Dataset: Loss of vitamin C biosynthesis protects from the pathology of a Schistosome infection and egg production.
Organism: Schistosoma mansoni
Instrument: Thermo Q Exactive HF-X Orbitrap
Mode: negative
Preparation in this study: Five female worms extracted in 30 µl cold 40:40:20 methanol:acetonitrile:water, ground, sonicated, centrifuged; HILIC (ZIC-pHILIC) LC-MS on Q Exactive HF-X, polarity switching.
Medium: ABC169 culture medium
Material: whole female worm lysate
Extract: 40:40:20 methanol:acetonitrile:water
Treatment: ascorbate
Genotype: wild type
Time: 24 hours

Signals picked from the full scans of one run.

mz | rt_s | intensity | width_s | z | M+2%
142.999 | 455 | 1.8e6 | 12 | - | -
150.031 | 455 | 1.8e6 | 8 | - | -
208.935 | 455 | 1.4e6 | 9 | - | -
208.986 | 455 | 1.4e6 | 11 | - | -
134.036 | 455 | 1.1e6 | 37 | - | -
136.863 | 455 | 1.0e6 | 12 | - | -
179.029 | 455 | 9.3e5 | 12 | - | -
134.866 | 455 | 8.4e5 | 15 | - | -
132.954 | 455 | 8.0e5 | 8 | - | -
134.895 | 455 | 7.5e5 | 15 | - | -
110.899 | 455 | 5.8e5 | 15 | - | -
160.842 | 455 | 5.3e5 | 11 | - | -
576.030 | 455 | 5.0e5 | 11 | - | -
166.039 | 455 | 4.9e5 | 8 | - | -
210.932 | 455 | 4.7e5 | 12 | - | -
258.921 | 455 | 4.7e5 | 10 | - | -
330.919 | 455 | 4.5e5 | 6 | - | -
720.061 | 455 | 4.3e5 | 9 | - | -
101.072 | 455 | 4.2e5 | 12 | - | -
354.131 | 455 | 4.2e5 | 11 | - | -
173.009 | 455 | 4.1e5 | 11 | - | -
188.068 | 455 | 3.2e5 | 8 | - | -
308.099 | 455 | 3.0e5 | 9 | - | -
276.932 | 455 | 2.7e5 | 10 | - | -
332.916 | 455 | 2.6e5 | 5 | - | -
245.089 | 455 | 2.5e5 | 6 | - | -
198.954 | 455 | 2.4e5 | 12 | - | -
87.027 | 455 | 2.1e5 | 22 | - | -
159.066 | 455 | 1.9e5 | 25 | - | -
139.007 | 455 | 1.7e5 | 8 | - | -
257.925 | 455 | 1.6e5 | 6 | - | -
185.155 | 455 | 1.5e5 | 8 | - | -
329.923 | 455 | 1.5e5 | 6 | - | -
722.058 | 455 | 1.1e5 | 6 | - | -
253.217 | 455 | 1.0e5 | 8 | - | -
181.039 | 457 | 2.5e6 | 9 | 1 | 33
98.967 | 457 | 1.6e6 | 15 | - | -
94.925 | 457 | 1.5e6 | 16 | - | -
108.902 | 457 | 8.9e5 | 15 | - | -
205.018 | 457 | 5.8e5 | 10 | - | -
191.020 | 457 | 5.7e5 | 18 | - | -
152.047 | 457 | 4.9e5 | 36 | - | -
218.994 | 457 | 3.8e5 | 8 | - | -
147.030 | 457 | 3.8e5 | 31 | - | -
98.025 | 457 | 3.4e5 | 163 | - | -
578.027 | 457 | 2.4e5 | 9 | - | -
107.025 | 457 | 2.4e5 | 11 | - | -
700.076 | 457 | 2.3e5 | 7 | - | -
260.979 | 457 | 2.3e5 | 9 | - | -
176.056 | 457 | 1.9e5 | 9 | - | -
138.860 | 457 | 1.8e5 | 14 | - | -
401.168 | 457 | 1.5e5 | 10 | - | -
736.034 | 457 | 1.5e5 | 6 | - | -
312.908 | 457 | 1.3e5 | 9 | - | -
148.018 | 457 | 1.3e5 | 11 | - | -
379.083 | 457 | 1.2e5 | 14 | - | -
357.047 | 457 | 1.2e5 | 17 | - | -
159.030 | 457 | 1.1e5 | 7 | - | -
203.021 | 458 | 1.8e6 | 12 | - | -
288.120 | 458 | 9.4e5 | 8 | - | -
698.079 | 458 | 5.4e5 | 9 | - | -
102.020 | 458 | 5.0e5 | 27 | - | -
377.086 | 458 | 4.7e5 | 9 | - | -
94.991 | 458 | 4.6e5 | 6 | - | -
246.057 | 458 | 4.6e5 | 11 | - | -
157.087 | 458 | 4.5e5 | 142 | - | -
125.036 | 458 | 4.4e5 | 9 | - | -
109.041 | 458 | 2.0e5 | 36 | - | -
249.012 | 458 | 1.9e5 | 9 | - | -
248.054 | 458 | 1.8e5 | 10 | - | -
158.046 | 458 | 1.5e5 | 10 | - | -
333.075 | 458 | 1.3e5 | 7 | - | -
299.025 | 458 | 1.3e5 | 28 | - | -
185.082 | 458 | 1.2e5 | 6 | - | -
165.017 | 459 | 2.2e6 | 5 | - | -
145.030 | 459 | 1.7e6 | 7 | - | -
164.980 | 459 | 1.7e6 | 6 | 1 | -
145.095 | 459 | 1.2e6 | 9 | - | -
167.024 | 459 | 1.2e6 | 18 | - | -
145.066 | 459 | 9.6e5 | 8 | - | -
93.035 | 459 | 7.3e5 | 18 | - | -
88.004 | 459 | 5.7e5 | 14 | - | -
145.051 | 459 | 5.1e5 | 9 | - | -
197.808 | 459 | 4.4e5 | 14 | - | -
145.072 | 459 | 4.1e5 | 9 | - | -
291.131 | 459 | 4.0e5 | 9 | - | -
165.031 | 459 | 3.9e5 | 12 | - | -
162.839 | 459 | 3.8e5 | 11 | - | -
110.025 | 459 | 2.2e5 | 9 | - | -
166.063 | 459 | 1.6e5 | 17 | - | -
74.024 | 459 | 1.6e5 | 39 | - | -
227.104 | 459 | 1.3e5 | 7 | - | -
82.030 | 459 | 1.0e5 | 10 | - | -
130.062 | 460 | 1.0e6 | 10 | - | -
147.066 | 460 | 7.1e5 | 10 | - | -
145.066 | 460 | 4.0e5 | 10 | - | -
145.053 | 460 | 2.9e5 | 7 | - | -
363.067 | 460 | 2.4e5 | 17 | - | -
213.186 | 460 | 1.8e5 | 15 | - | -
84.045 | 460 | 1.7e5 | 9 | - | -
123.034 | 460 | 1.4e5 | 11 | - | -
140.035 | 460 | 9.3e4 | 15 | - | -
74.025 | 461 | 8.8e5 | 6 | - | -
223.988 | 461 | 8.0e5 | 10 | - | -
239.962 | 461 | 2.8e5 | 6 | - | -
220.992 | 461 | 1.5e5 | 11 | - | -
137.941 | 461 | 1.3e5 | 10 | - | -
157.062 | 461 | 1.2e5 | 18 | - | -
204.003 | 461 | 1.2e5 | 8 | - | -
165.015 | 462 | 8.1e5 | 12 | - | -
202.006 | 462 | 5.4e5 | 7 | - | -
88.004 | 462 | 4.5e5 | 50 | - | -
148.044 | 462 | 3.6e5 | 55 | - | -
167.044 | 462 | 3.2e5 | 9 | - | -
77.040 | 462 | 3.1e5 | 10 | - | -
165.034 | 462 | 2.5e5 | 17 | - | -
150.020 | 462 | 9.9e4 | 10 | - | -
347.072 | 463 | 1.7e6 | 9 | 1 | -
369.042 | 463 | 1.5e6 | 7 | - | -
79.957 | 463 | 1.0e6 | 10 | - | -
164.981 | 463 | 8.5e5 | 5 | - | -
371.039 | 463 | 6.2e5 | 8 | - | -
88.025 | 463 | 4.9e5 | 20 | - | -
321.130 | 463 | 4.4e5 | 24 | - | -
227.065 | 463 | 3.9e5 | 8 | - | -
166.070 | 463 | 3.9e5 | 12 | - | -
142.020 | 463 | 2.9e5 | 11 | - | -
225.985 | 463 | 2.6e5 | 9 | - | -
371.022 | 463 | 2.2e5 | 7 | - | -
126.003 | 463 | 1.9e5 | 7 | - | -
334.081 | 463 | 1.8e5 | 8 | - | -
106.981 | 463 | 1.7e5 | 12 | - | -
95.980 | 463 | 1.3e5 | 50 | - | -
333.066 | 464 | 2.1e6 | 8 | - | -
101.061 | 464 | 2.1e6 | 57 | - | -
341.051 | 464 | 9.9e5 | 10 | 1 | -
167.026 | 464 | 9.4e5 | 11 | - | -
355.048 | 464 | 3.9e5 | 9 | - | -
381.085 | 464 | 2.3e5 | 11 | - | -
173.082 | 464 | 2.0e5 | 27 | - | -
232.979 | 464 | 1.9e5 | 20 | - | -
335.062 | 464 | 1.7e5 | 8 | - | -
255.308 | 464 | 1.3e5 | 42 | - | -
112.052 | 464 | 1.2e5 | 24 | - | -
153.029 | 464 | 1.1e5 | 9 | - | -
548.121 | 464 | 1.0e5 | 7 | - | -
221.801 | 464 | 9.5e4 | 16 | - | -
172.958 | 466 | 1.2e6 | 31 | - | -
156.001 | 466 | 6.3e5 | 32 | - | -
149.003 | 466 | 4.8e5 | 11 | - | -
829.138 | 466 | 4.8e5 | 11 | 1 | -
500.102 | 466 | 4.5e5 | 7 | - | -
248.032 | 466 | 3.1e5 | 8 | - | -
103.040 | 466 | 1.5e5 | 32 | - | -
126.020 | 466 | 1.3e5 | 28 | - | -
136.048 | 466 | 1.2e5 | 30 | - | -
74.025 | 467 | 2.2e6 | 6 | - | -
96.960 | 467 | 7.0e5 | 6 | - | -
142.998 | 467 | 5.3e5 | 9 | - | -
114.020 | 467 | 4.7e5 | 26 | - | -
144.992 | 467 | 4.2e5 | 5 | - | -
165.040 | 467 | 3.2e5 | 9 | - | -
136.991 | 467 | 3.0e5 | 67 | - | -
234.976 | 467 | 2.5e5 | 10 | - | -
158.989 | 467 | 2.1e5 | 33 | - | -
996.175 | 467 | 1.6e5 | 6 | - | -
224.166 | 467 | 1.2e5 | 9 | - | -
162.020 | 467 | 1.2e5 | 30 | - | -
300.493 | 467 | 1.2e5 | 17 | - | -
170.984 | 467 | 9.5e4 | 7 | - | -
181.089 | 468 | 6.9e5 | 7 | - | -
513.092 | 468 | 5.1e5 | 10 | - | -
113.036 | 468 | 4.1e5 | 15 | - | -
175.020 | 468 | 3.5e5 | 27 | - | -
255.238 | 468 | 2.8e5 | 34 | - | -
188.011 | 468 | 2.2e5 | 8 | - | -
680.129 | 468 | 2.1e5 | 7 | - | -
102.064 | 468 | 1.9e5 | 20 | - | -
562.036 | 468 | 1.8e5 | 10 | - | -
387.152 | 468 | 1.4e5 | 9 | - | -
572.080 | 469 | 2.0e6 | 10 | 1 | -
181.040 | 469 | 7.3e5 | 10 | - | -
320.092 | 469 | 3.8e5 | 9 | - | -
127.897 | 469 | 3.1e5 | 8 | - | -
255.045 | 469 | 3.0e5 | 10 | - | -
154.947 | 469 | 2.7e5 | 24 | - | -
473.113 | 469 | 2.6e5 | 8 | - | -
182.049 | 469 | 2.4e5 | 24 | - | -
150.034 | 469 | 2.1e5 | 11 | - | -
345.936 | 469 | 1.6e5 | 8 | - | -
1009.165 | 469 | 1.1e5 | 7 | - | -
404.113 | 469 | 1.0e5 | 7 | - | -
123.902 | 470 | 2.3e6 | 30 | - | -
125.900 | 470 | 8.3e5 | 22 | - | -
175.021 | 470 | 5.2e5 | 6 | - | -
125.899 | 470 | 4.7e5 | 16 | - | -
285.019 | 470 | 4.6e5 | 35 | - | -
114.936 | 470 | 4.3e5 | 23 | - | -
278.999 | 470 | 3.1e5 | 35 | - | -
196.061 | 470 | 2.2e5 | 11 | - | -
116.934 | 470 | 2.0e5 | 14 | - | -
522.086 | 470 | 1.6e5 | 8 | - | -
212.835 | 470 | 1.5e5 | 16 | - | -
214.833 | 470 | 1.5e5 | 6 | - | -
176.072 | 470 | 1.1e5 | 9 | - | -
73.568 | 470 | 1.0e5 | 6 | - | -
89.026 | 471 | 4.0e5 | 5 | - | -
287.054 | 471 | 3.4e5 | 7 | - | -
693.119 | 471 | 1.7e5 | 8 | - | -
362.996 | 471 | 1.6e5 | 28 | - | -
346.174 | 471 | 1.6e5 | 14 | - | -
408.012 | 471 | 1.4e5 | 9 | - | -
140.072 | 471 | 1.4e5 | 28 | - | -
231.099 | 472 | 7.4e5 | 10 | - | -
237.092 | 472 | 6.3e5 | 5 | - | -
89.044 | 472 | 5.2e5 | 3 | - | -
136.863 | 472 | 2.4e5 | 6 | - | -
94.030 | 472 | 1.8e5 | 7 | - | -
371.056 | 472 | 1.5e5 | 18 | - | -
284.022 | 472 | 1.3e5 | 20 | - | -
181.025 | 472 | 1.3e5 | 23 | - | -
578.010 | 472 | 1.3e5 | 8 | - | -
401.168 | 472 | 1.3e5 | 11 | - | -
231.016 | 472 | 1.2e5 | 17 | - | -
90.045 | 472 | 1.1e5 | 10 | - | -
381.058 | 472 | 1.1e5 | 18 | - | -
260.036 | 472 | 1.1e5 | 15 | - | -
184.061 | 472 | 1.0e5 | 16 | - | -
277.033 | 474 | 4.3e5 | 6 | - | -
122.025 | 474 | 3.0e5 | 27 | - | -
148.050 | 474 | 2.4e5 | 13 | - | -
253.002 | 474 | 2.1e5 | 26 | - | -
102.058 | 474 | 2.1e5 | 9 | - | -
421.158 | 474 | 1.7e5 | 6 | - | -
228.049 | 474 | 1.6e5 | 10 | - | -
185.082 | 474 | 1.6e5 | 18 | - | -
173.957 | 474 | 1.4e5 | 12 | - | -
89.040 | 474 | 1.4e5 | 28 | - | -
185.155 | 474 | 1.3e5 | 63 | - | -
123.904 | 474 | 1.1e5 | 25 | - | -
146.078 | 475 | 3.3e5 | 23 | - | -
307.075 | 475 | 2.9e5 | 5 | - | -
225.099 | 475 | 2.0e5 | 8 | - | -
306.174 | 475 | 1.7e5 | 16 | - | -
350.049 | 475 | 1.6e5 | 10 | - | -
306.067 | 475 | 1.5e5 | 7 | - | -
223.799 | 475 | 1.5e5 | 19 | - | -
89.009 | 475 | 1.4e5 | 35 | - | -
146.014 | 476 | 3.7e5 | 10 | - | -
76.970 | 476 | 2.7e5 | 27 | - | -
181.031 | 476 | 2.6e5 | 7 | - | -
72.009 | 476 | 2.5e5 | 11 | - | -
181.059 | 476 | 2.3e5 | 18 | - | -
383.084 | 476 | 2.1e5 | 9 | - | -
119.059 | 476 | 1.7e5 | 24 | - | -
305.979 | 476 | 1.6e5 | 15 | - | -
329.062 | 476 | 1.5e5 | 9 | - | -
385.089 | 476 | 1.4e5 | 11 | - | -
255.310 | 476 | 1.3e5 | 31 | - | -
175.039 | 476 | 1.3e5 | 14 | - | -
367.052 | 476 | 1.1e5 | 15 | - | -
126.056 | 476 | 1.1e5 | 16 | - | -
318.077 | 476 | 9.5e4 | 6 | - | -
195.051 | 477 | 1.9e6 | 27 | 1 | -
146.047 | 477 | 8.4e5 | 8 | - | -
396.101 | 477 | 6.5e5 | 8 | 1 | -
390.081 | 477 | 3.5e5 | 9 | - | -
315.081 | 477 | 3.1e5 | 7 | - | -
521.132 | 477 | 2.7e5 | 8 | - | -
146.042 | 477 | 2.0e5 | 13 | - | -
241.012 | 477 | 1.7e5 | 20 | - | -
119.011 | 477 | 1.5e5 | 24 | - | -
448.168 | 477 | 1.4e5 | 18 | - | -
543.114 | 477 | 1.3e5 | 7 | - | -
89.011 | 477 | 9.2e4 | 14 | - | -
180.999 | 478 | 1.1e6 | 7 | - | -
181.089 | 478 | 1.0e6 | 9 | - | -
181.049 | 478 | 9.4e5 | 18 | - | -
175.029 | 478 | 5.7e5 | 20 | - | -
175.067 | 478 | 5.6e5 | 19 | - | -
305.045 | 478 | 2.4e5 | 24 | - | -
142.999 | 478 | 2.3e5 | 14 | - | -
391.147 | 478 | 2.1e5 | 7 | - | -
236.031 | 478 | 2.0e5 | 8 | - | -
296.052 | 478 | 1.7e5 | 13 | - | -
137.996 | 478 | 1.3e5 | 30 | - | -
158.970 | 478 | 1.3e5 | 15 | - | -
156.994 | 478 | 1.2e5 | 16 | - | -
328.098 | 478 | 1.1e5 | 8 | - | -
339.200 | 478 | 1.1e5 | 11 | - | -
87.027 | 478 | 1.0e5 | 15 | - | -
76.520 | 478 | 1.0e5 | 9 | - | -
379.092 | 479 | 2.4e5 | 26 | - | -
140.012 | 479 | 2.2e5 | 8 | - | -
181.032 | 479 | 2.2e5 | 14 | - | -
96.009 | 479 | 1.9e5 | 41 | - | -
385.975 | 479 | 1.8e5 | 34 | - | -
556.165 | 479 | 1.7e5 | 7 | - | -
152.996 | 479 | 1.7e5 | 10 | - | -
429.115 | 479 | 1.3e5 | 9 | - | -
294.074 | 479 | 1.2e5 | 6 | - | -
181.050 | 480 | 9.9e5 | 20 | - | -
174.983 | 480 | 6.2e5 | 22 | - | -
175.029 | 480 | 5.7e5 | 17 | - | -
259.022 | 480 | 3.2e5 | 27 | - | -
181.052 | 480 | 2.2e5 | 22 | - | -
199.134 | 480 | 2.0e5 | 42 | - | -
181.028 | 480 | 1.9e5 | 25 | - | -
561.111 | 480 | 1.6e5 | 13 | - | -
126.031 | 480 | 1.2e5 | 33 | - | -
89.011 | 480 | 1.2e5 | 8 | - | -
418.083 | 480 | 1.1e5 | 8 | - | -
249.055 | 481 | 1.1e6 | 10 | 1 | -
175.068 | 481 | 8.2e5 | 8 | - | -
193.035 | 481 | 1.2e5 | 22 | - | -
158.082 | 481 | 1.1e5 | 19 | - | -
255.159 | 481 | 1.0e5 | 38 | - | -
145.087 | 481 | 1.0e5 | 16 | - | -
96.960 | 483 | 4.9e5 | 6 | - | -
237.092 | 483 | 4.2e5 | 9 | - | -
373.072 | 483 | 3.1e5 | 24 | - | -
171.078 | 483 | 3.0e5 | 10 | - | -
138.020 | 483 | 2.2e5 | 22 | - | -
369.083 | 483 | 1.4e5 | 11 | - | -
233.030 | 483 | 1.4e5 | 22 | - | -
207.041 | 483 | 1.3e5 | 22 | - | -
166.015 | 483 | 1.1e5 | 33 | - | -
357.077 | 484 | 2.4e6 | 10 | 1 | -
363.097 | 484 | 2.2e6 | 11 | - | -
119.017 | 484 | 1.7e6 | 22 | - | -
174.017 | 484 | 1.3e6 | 24 | - | -
115.004 | 484 | 1.2e6 | 20 | - | -
364.060 | 484 | 2.8e5 | 11 | - | -
244.059 | 484 | 2.6e5 | 6 | - | -
225.425 | 484 | 2.5e5 | 28 | - | -
271.013 | 484 | 2.5e5 | 11 | - | -
239.051 | 484 | 2.4e5 | 26 | - | -
362.094 | 484 | 2.1e5 | 14 | - | -
122.985 | 484 | 2.1e5 | 6 | - | -
179.034 | 484 | 1.8e5 | 13 | - | -
212.075 | 484 | 1.6e5 | 30 | - | -
279.233 | 484 | 1.2e5 | 16 | - | -
112.988 | 484 | 1.2e5 | 16 | - | -
271.228 | 484 | 1.2e5 | 40 | - | -
132.982 | 484 | 1.0e5 | 30 | - | -
165.067 | 484 | 1.0e5 | 16 | - | -
113.061 | 484 | 1.0e5 | 31 | - | -
180.037 | 485 | 2.1e6 | 26 | - | -
359.043 | 485 | 1.5e6 | 10 | 1 | -
364.067 | 485 | 1.3e6 | 11 | - | -
370.087 | 485 | 1.1e6 | 11 | - | -
351.057 | 485 | 8.2e5 | 10 | - | -
370.080 | 485 | 4.8e5 | 10 | - | -
296.087 | 485 | 4.1e5 | 8 | - | -
358.047 | 485 | 3.7e5 | 11 | - | -
174.088 | 485 | 2.5e5 | 9 | - | -
131.083 | 485 | 2.2e5 | 11 | - | -
256.094 | 485 | 2.0e5 | 9 | - | -
550.090 | 485 | 1.9e5 | 6 | - | -
147.946 | 485 | 1.7e5 | 10 | - | -
391.083 | 485 | 1.7e5 | 15 | - | -
715.101 | 485 | 1.5e5 | 7 | - | -
239.065 | 485 | 1.4e5 | 13 | - | -
140.035 | 485 | 1.2e5 | 33 | - | -
263.048 | 485 | 1.2e5 | 8 | - | -
243.028 | 485 | 1.1e5 | 14 | - | -
217.083 | 486 | 2.8e6 | 10 | 1 | -
347.053 | 486 | 5.6e5 | 10 | - | -
693.119 | 486 | 5.6e5 | 7 | - | -
528.108 | 486 | 4.3e5 | 9 | - | -
522.088 | 486 | 3.5e5 | 6 | - | -
664.117 | 486 | 2.8e5 | 16 | - | -
179.038 | 486 | 2.7e5 | 24 | - | -
182.059 | 486 | 2.6e5 | 7 | - | -
368.038 | 486 | 2.5e5 | 10 | - | -
483.133 | 486 | 1.6e5 | 14 | - | -
118.041 | 486 | 1.6e5 | 20 | - | -
515.090 | 486 | 1.5e5 | 26 | - | -
312.061 | 486 | 1.4e5 | 9 | - | -
244.041 | 486 | 1.3e5 | 24 | - | -
94.030 | 486 | 1.2e5 | 15 | - | -
86.515 | 486 | 1.1e5 | 7 | - | -
234.992 | 486 | 1.0e5 | 16 | - | -
444.033 | 486 | 9.7e4 | 14 | - | -
78.959 | 487 | 1.8e6 | 13 | - | -
307.115 | 487 | 5.1e5 | 15 | 1 | -
428.059 | 487 | 3.9e5 | 10 | - | -
523.160 | 487 | 2.1e5 | 8 | - | -
181.061 | 487 | 2.1e5 | 17 | - | -
284.022 | 487 | 1.2e5 | 8 | - | -
517.140 | 487 | 1.2e5 | 8 | - | -
242.967 | 487 | 1.0e5 | 14 | - | -
653.140 | 488 | 5.1e5 | 7 | 1 | -
688.172 | 488 | 4.4e5 | 9 | 1 | -
305.976 | 488 | 3.2e5 | 8 | - | -
675.122 | 488 | 2.5e5 | 10 | - | -
424.033 | 488 | 2.2e5 | 8 | - | -
240.970 | 488 | 1.7e5 | 17 | - | -
306.065 | 488 | 1.7e5 | 7 | - | -
531.147 | 488 | 1.5e5 | 10 | - | -
